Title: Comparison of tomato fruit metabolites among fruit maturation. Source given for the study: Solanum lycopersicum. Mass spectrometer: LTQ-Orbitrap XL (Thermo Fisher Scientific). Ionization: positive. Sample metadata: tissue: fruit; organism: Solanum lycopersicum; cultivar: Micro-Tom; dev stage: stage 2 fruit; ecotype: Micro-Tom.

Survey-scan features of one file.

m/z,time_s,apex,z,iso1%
428.191,778,5.6e4,-,-
109.028,778,4.2e4,-,-
478.192,778,4.0e4,-,-
692.346,778,3.8e4,-,-
182.081,778,3.8e4,-,-
188.128,780,3.0e5,1,10
170.118,780,2.3e5,1,11
233.186,780,7.9e4,-,-
436.218,782,5.0e4,-,-
503.223,782,4.6e4,-,-
391.196,784,6.9e4,-,-
357.118,784,3.8e4,-,-
548.234,786,1.5e5,1,31
387.129,787,1.2e5,1,21
369.118,787,1.0e5,1,15
147.044,787,8.4e4,-,-
207.065,787,8.1e4,-,-
336.202,787,4.0e4,-,-
346.186,789,4.1e4,-,-
352.160,793,2.0e5,1,19
235.185,793,8.5e4,-,-
264.147,793,4.8e4,-,-
452.249,795,1.5e5,1,24
337.187,797,1.8e5,1,17
207.102,797,5.9e4,-,-
235.175,797,5.6e4,-,-
235.187,797,4.9e4,-,-
217.191,797,4.7e4,-,-
387.165,797,4.2e4,-,-
652.281,801,1.4e5,1,35
155.107,801,9.5e4,-,-
199.141,801,4.2e4,-,-
172.133,803,2.2e5,-,-
654.297,803,5.8e4,1,38
693.235,803,5.6e4,1,34
611.161,805,4.1e4,-,-
742.212,807,1.0e5,1,34
432.280,807,4.8e4,-,-
492.207,811,1.3e5,1,25
434.202,818,7.0e4,-,-
628.245,818,5.0e4,-,-
421.226,820,1.0e5,-,-
352.160,820,6.6e4,-,-
364.197,820,6.3e4,-,-
259.173,820,6.0e4,-,-
240.159,824,2.5e5,1,12
582.276,826,1.6e5,1,24
465.281,826,5.9e4,1,23
235.176,826,5.1e4,-,-
459.216,828,5.5e4,-,-
626.213,828,4.1e4,-,-
232.191,830,2.2e5,1,17
437.202,830,1.6e5,1,25
490.192,830,9.6e4,1,24
337.092,830,8.6e4,-,-
384.223,830,6.1e4,-,-
163.039,830,4.6e4,-,-
902.350,830,4.0e4,-,-
419.191,832,1.5e5,1,17
153.127,832,1.3e5,-,-
382.029,832,8.2e4,-,-
524.234,832,6.3e4,-,-
454.228,832,4.1e4,-,-
235.176,833,5.6e4,-,-
249.060,833,4.6e4,-,-
368.155,835,3.5e5,1,14
166.086,835,1.8e5,-,-
614.208,835,5.4e4,-,-
198.097,837,3.6e5,-,-
546.254,837,9.1e4,1,24
104.071,837,8.9e4,-,-
216.123,837,8.1e4,-,-
279.988,837,4.6e4,-,-
170.081,837,4.3e4,-,-
199.144,838,4.8e4,-,-
387.128,840,1.6e5,1,19
207.065,840,1.0e5,-,-
272.270,840,7.9e4,-,-
223.118,840,6.7e4,-,-
369.118,840,4.8e4,-,-
180.087,841,3.4e5,-,-
143.034,841,1.8e5,-,-
161.044,841,9.1e4,-,-
200.044,841,5.8e4,-,-
327.470,841,4.3e4,-,-
385.092,843,9.2e4,-,-
115.039,843,6.0e4,-,-
144.066,843,4.9e4,-,-
492.186,845,3.3e5,1,26
102.055,845,1.3e5,-,-
248.113,845,9.5e4,-,-
414.045,845,8.3e4,-,-
123.055,845,5.1e4,-,-
193.086,845,4.7e4,-,-
184.097,845,3.9e4,-,-
212.092,846,2.1e5,-,-
474.176,846,1.2e5,-,-
652.281,846,1.0e5,1,28
132.102,846,6.1e4,-,-
265.023,846,5.8e4,-,-
